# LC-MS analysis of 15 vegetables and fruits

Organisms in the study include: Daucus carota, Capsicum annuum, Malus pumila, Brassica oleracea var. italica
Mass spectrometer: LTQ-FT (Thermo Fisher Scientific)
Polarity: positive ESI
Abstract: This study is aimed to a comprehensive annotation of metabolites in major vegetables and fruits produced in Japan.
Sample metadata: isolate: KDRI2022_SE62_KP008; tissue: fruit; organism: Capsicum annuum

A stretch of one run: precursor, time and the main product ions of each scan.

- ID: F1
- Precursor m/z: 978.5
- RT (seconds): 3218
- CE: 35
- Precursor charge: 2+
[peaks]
340.5[100]
367.4[52]

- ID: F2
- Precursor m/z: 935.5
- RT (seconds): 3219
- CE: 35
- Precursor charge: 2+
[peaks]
632.4[67]
1389.5[100]

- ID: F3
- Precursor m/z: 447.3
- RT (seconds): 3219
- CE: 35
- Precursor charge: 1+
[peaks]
145.0[5]
146.9[7]
149.1[7]
159.1[12]
161.1[7]
163.0[6]
171.1[5]
173.0[9]
187.0[15]
189.1[16]
199.0[6]
201.1[7]
203.1[7]
211.0[7]
215.0[6]
225.1[7]
227.1[19]
229.1[18]
243.2[5]
255.2[19]
257.2[48]
265.2[10]
267.2[36]
273.2[6]
281.2[6]
283.2[26]
285.2[72]
299.2[6]
301.1[20]
303.3[12]
365.3[7]
367.2[8]
375.2[6]
393.2[22]
411.2[39]
429.2[100]

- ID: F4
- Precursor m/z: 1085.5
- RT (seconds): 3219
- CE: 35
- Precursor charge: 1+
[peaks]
942.0[31]
1068.7[100]

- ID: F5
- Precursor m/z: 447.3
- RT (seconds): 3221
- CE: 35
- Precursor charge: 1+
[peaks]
145.0[7]
147.0[6]
149.0[7]
159.0[9]
161.0[7]
163.2[5]
173.1[9]
187.1[11]
189.1[14]
201.1[6]
203.1[7]
211.2[5]
223.1[6]
225.2[5]
227.1[25]
229.2[16]
243.1[5]
245.2[5]
253.2[6]
255.2[22]
257.3[31]
265.2[9]
267.1[27]
273.2[7]
283.1[28]
285.2[62]
297.1[5]
299.2[8]
301.2[22]
303.3[8]
365.4[6]
367.2[5]
375.3[6]
393.2[17]
411.2[34]
429.3[100]

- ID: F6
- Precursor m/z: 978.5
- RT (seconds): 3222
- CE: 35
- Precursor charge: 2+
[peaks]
559.6[54]
833.2[100]

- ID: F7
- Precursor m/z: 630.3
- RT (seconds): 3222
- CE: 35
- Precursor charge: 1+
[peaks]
270.1[7]
306.1[8]
414.3[25]
432.2[16]
450.3[36]
468.3[88]
594.3[59]
612.3[100]

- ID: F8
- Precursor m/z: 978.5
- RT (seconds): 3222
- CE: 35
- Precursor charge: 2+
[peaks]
356.2[58]
509.3[100]

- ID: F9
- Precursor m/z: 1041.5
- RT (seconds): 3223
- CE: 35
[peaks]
319.5[42]
697.5[51]
715.8[39]
997.5[100]

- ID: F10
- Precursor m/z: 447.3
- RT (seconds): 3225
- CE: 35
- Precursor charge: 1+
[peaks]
135.0[6]
145.0[7]
147.0[7]
149.1[7]
159.1[11]
161.1[10]
173.1[8]
175.1[5]
187.1[15]
189.0[13]
197.1[8]
199.1[7]
201.1[9]
203.2[9]
211.1[7]
227.2[21]
229.2[13]
245.1[12]
255.2[45]
257.2[34]
265.3[9]
267.1[23]
273.2[20]
283.2[38]
285.2[58]
297.3[5]
299.3[9]
301.2[35]
303.1[8]
325.3[6]
365.3[7]
367.3[8]
393.4[20]
411.2[40]
428.8[8]
429.4[100]

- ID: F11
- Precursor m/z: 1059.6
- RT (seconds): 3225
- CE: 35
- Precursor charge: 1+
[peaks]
631.1[35]
897.0[100]
911.5[30]
913.0[39]

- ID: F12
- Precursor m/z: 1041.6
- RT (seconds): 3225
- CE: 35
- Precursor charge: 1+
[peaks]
447.7[18]
575.5[14]
585.4[32]
590.9[14]
715.6[81]
737.2[39]
773.3[100]
843.7[71]
861.4[25]
894.9[40]
987.9[36]
1005.5[82]

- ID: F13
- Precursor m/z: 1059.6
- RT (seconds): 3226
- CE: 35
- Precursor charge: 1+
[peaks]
450.4[20]
466.2[8]
468.3[31]
594.4[27]
613.4[15]
614.7[10]
626.1[12]
628.1[7]
630.4[72]
752.3[28]
758.4[17]
776.0[13]
862.6[36]
880.3[14]
898.2[63]
950.3[18]
992.2[8]
1024.1[20]
1042.4[100]

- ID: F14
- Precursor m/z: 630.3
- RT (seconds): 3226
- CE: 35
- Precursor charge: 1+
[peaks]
270.1[7]
306.2[6]
414.2[25]
432.3[13]
450.3[37]
468.3[96]
594.3[55]
612.2[100]

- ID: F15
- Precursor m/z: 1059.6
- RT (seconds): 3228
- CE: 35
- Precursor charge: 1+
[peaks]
295.2[55]
407.2[58]
429.2[84]
629.3[34]
631.1[49]
716.7[22]
782.3[31]
1015.4[92]
1046.3[100]
1059.9[36]

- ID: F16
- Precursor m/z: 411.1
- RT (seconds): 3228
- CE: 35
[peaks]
131.0[7]
135.2[5]
159.0[13]
163.0[10]
169.1[5]
175.0[6]
195.3[8]
201.2[6]
206.9[6]
211.2[7]
218.2[6]
225.3[12]
227.1[9]
230.2[6]
241.1[14]
243.7[6]
249.1[11]
253.1[14]
255.1[14]
257.2[8]
281.3[5]
283.2[10]
295.1[15]
297.2[12]
301.2[12]
307.1[6]
319.2[7]
342.2[6]
353.2[5]
357.2[9]
365.1[11]
367.4[6]
369.3[5]
375.1[17]
383.4[11]
393.2[100]

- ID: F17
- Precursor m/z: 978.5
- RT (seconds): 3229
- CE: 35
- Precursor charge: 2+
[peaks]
302.9[20]
416.4[46]
521.2[94]
531.2[55]
581.5[30]
595.7[31]
691.4[98]
699.7[89]
764.2[17]
768.3[30]
786.2[16]
791.5[17]
815.2[74]
847.4[51]
859.7[62]
895.0[100]
913.4[74]
918.4[96]
934.7[39]
961.1[13]
1041.2[38]
1474.5[36]

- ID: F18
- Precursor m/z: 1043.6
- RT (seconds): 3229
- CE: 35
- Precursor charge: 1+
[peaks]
299.4[55]
301.2[22]
320.2[44]
331.1[26]
357.2[19]
373.3[19]
411.3[88]
429.3[39]
445.5[28]
451.8[36]
453.3[27]
478.6[19]
557.6[43]
573.7[20]
583.3[19]
587.5[29]
591.2[25]
605.5[21]
651.6[37]
667.1[33]
699.4[63]
717.4[79]
735.6[64]
737.3[30]
739.3[20]
754.9[19]
800.0[59]
829.5[33]
863.6[52]
865.3[23]
881.2[67]
882.9[52]
897.3[37]
989.4[54]
1025.3[100]
1043.6[24]

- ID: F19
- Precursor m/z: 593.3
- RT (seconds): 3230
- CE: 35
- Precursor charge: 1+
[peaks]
227.2[27]
293.1[13]
299.3[45]
329.4[31]
359.4[23]
411.6[52]
429.2[94]
447.2[44]
452.6[29]
457.6[23]
497.0[42]
514.4[29]
519.3[56]
532.9[27]
547.3[100]
575.3[82]

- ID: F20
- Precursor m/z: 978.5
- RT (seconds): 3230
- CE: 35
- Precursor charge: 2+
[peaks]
309.1[11]
311.3[12]
544.4[13]
648.9[7]
697.5[32]
786.3[23]
816.4[100]
872.6[22]
896.2[34]
934.5[29]
978.5[54]
1239.2[17]
1910.0[6]

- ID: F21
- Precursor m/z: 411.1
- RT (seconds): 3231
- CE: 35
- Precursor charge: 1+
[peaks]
144.9[7]
149.0[4]
159.0[5]
173.0[5]
187.1[8]
199.1[7]
200.9[6]
207.2[4]
211.2[5]
215.1[7]
225.2[7]
227.2[4]
237.3[4]
239.1[8]
253.2[12]
269.3[6]
281.1[14]
283.2[5]
297.2[8]
299.2[7]
305.2[4]
319.2[6]
323.1[4]
324.9[6]
347.4[4]
353.2[4]
357.2[7]
365.3[15]
367.2[7]
375.2[15]
383.3[6]
392.4[13]
393.2[100]

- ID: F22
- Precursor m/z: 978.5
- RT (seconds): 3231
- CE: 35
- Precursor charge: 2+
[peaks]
301.3[5]
379.3[14]
410.9[11]
429.6[20]
450.2[13]
468.4[16]
469.3[11]
613.1[21]
647.0[15]
697.8[21]
764.6[12]
785.5[21]
786.4[13]
787.6[14]
795.5[8]
800.7[10]
872.2[9]
934.7[6]
935.6[6]
960.7[19]
1043.5[51]
1127.2[10]
1165.8[19]
1167.0[43]
1348.8[100]
1349.6[31]
1365.8[29]
1469.8[12]
1492.4[32]
1511.4[13]

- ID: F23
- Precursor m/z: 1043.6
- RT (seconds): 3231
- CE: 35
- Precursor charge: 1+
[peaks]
335.9[23]
375.5[13]
415.3[12]
429.5[19]
458.2[16]
521.2[11]
525.6[11]
538.0[14]
553.6[12]
557.5[12]
573.3[37]
587.7[12]
639.1[18]
645.5[12]
651.5[26]
697.7[21]
699.0[22]
717.5[43]
738.6[26]
761.2[13]
827.3[11]
835.4[17]
845.3[24]
861.3[11]
863.4[29]
879.6[26]
880.7[13]
881.5[26]
897.3[24]
908.4[11]
909.3[13]
971.6[10]
999.5[11]
1007.5[15]
1024.8[49]
1025.5[100]

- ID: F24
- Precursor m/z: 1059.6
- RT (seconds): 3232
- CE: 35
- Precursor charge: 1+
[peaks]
315.2[33]
389.5[13]
411.1[8]
648.8[11]
699.0[5]
735.1[16]
735.7[19]
879.9[13]
897.3[24]
915.2[9]
919.2[21]
1041.6[14]
1059.9[100]

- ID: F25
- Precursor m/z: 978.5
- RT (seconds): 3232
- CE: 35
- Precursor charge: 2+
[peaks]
409.4[5]
493.5[27]
575.0[11]
576.2[9]
589.2[8]
776.6[5]
781.5[52]
810.1[12]
846.6[18]
908.4[22]
914.4[10]
919.8[5]
926.8[85]
935.6[28]
962.1[100]
1093.6[29]
1165.5[6]
1349.5[13]
1364.5[35]
1365.8[10]
1511.6[33]

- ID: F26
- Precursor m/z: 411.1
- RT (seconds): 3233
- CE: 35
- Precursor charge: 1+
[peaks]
159.1[9]
169.1[6]
187.1[9]
195.1[8]
197.1[7]
199.2[12]
213.2[10]
225.1[8]
227.2[11]
228.7[7]
231.0[14]
239.4[6]
253.4[10]
255.1[6]
263.2[7]
265.2[8]
277.2[6]
281.2[18]
283.2[12]
291.4[6]
297.3[11]
299.2[10]
305.4[6]
315.3[6]
337.2[11]
338.3[6]
347.2[10]
349.4[10]
353.1[6]
355.1[6]
365.3[24]
367.2[9]
375.3[16]
383.3[8]
392.5[17]
393.3[100]

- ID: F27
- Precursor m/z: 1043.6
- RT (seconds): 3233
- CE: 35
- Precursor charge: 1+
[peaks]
313.2[25]
352.5[24]
359.5[28]
376.0[20]
378.1[18]
389.5[23]
400.5[22]
429.5[15]
441.3[16]
447.1[19]
467.5[14]
501.4[16]
563.3[15]
571.1[14]
573.5[54]
589.6[20]
591.4[54]
595.1[59]
609.5[17]
680.3[18]
699.5[65]
715.6[53]
716.9[47]
717.7[86]
734.3[18]
735.5[42]
801.4[19]
804.8[14]
823.5[14]
827.9[49]
845.4[32]
862.9[52]
863.6[35]
881.5[23]
897.4[18]
1025.6[100]

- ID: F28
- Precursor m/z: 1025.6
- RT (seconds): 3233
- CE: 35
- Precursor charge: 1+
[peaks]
319.0[13]
349.4[15]
393.2[14]
399.1[11]
429.4[24]
448.8[15]
475.7[10]
521.4[35]
525.6[32]
543.4[10]
569.7[10]
591.1[15]
631.3[23]
635.5[19]
643.5[10]
645.7[10]
681.3[16]
699.4[33]
711.7[14]
715.4[11]
717.7[26]
735.3[9]
736.9[11]
737.6[14]
809.3[12]
827.6[17]
845.6[25]
861.4[34]
863.5[56]
879.4[100]
885.5[11]
944.3[23]
981.5[20]
989.6[19]
1002.9[25]
1007.3[70]

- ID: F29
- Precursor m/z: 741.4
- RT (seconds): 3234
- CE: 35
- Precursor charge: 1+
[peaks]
217.2[100]
291.2[28]
415.5[44]
433.3[23]
496.5[64]
681.4[33]
698.5[31]
705.6[72]
722.2[49]
723.4[90]

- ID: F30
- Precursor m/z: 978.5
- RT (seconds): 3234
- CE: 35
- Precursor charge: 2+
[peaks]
288.2[10]
394.1[13]
429.1[30]
468.2[39]
469.5[20]
537.0[9]
562.5[7]
587.2[13]
614.3[9]
631.1[9]
650.8[10]
756.8[13]
769.1[12]
786.3[9]
831.3[12]
873.6[17]
915.7[8]
918.2[9]
946.0[15]
947.4[11]
960.4[13]
984.7[8]
1008.0[9]
1020.3[14]
1044.2[18]
1065.8[9]
1308.0[8]
1348.7[46]
1349.7[100]
1364.9[19]
1365.8[31]
1467.4[10]
1470.7[25]
1510.5[9]
1511.7[17]
1630.9[14]
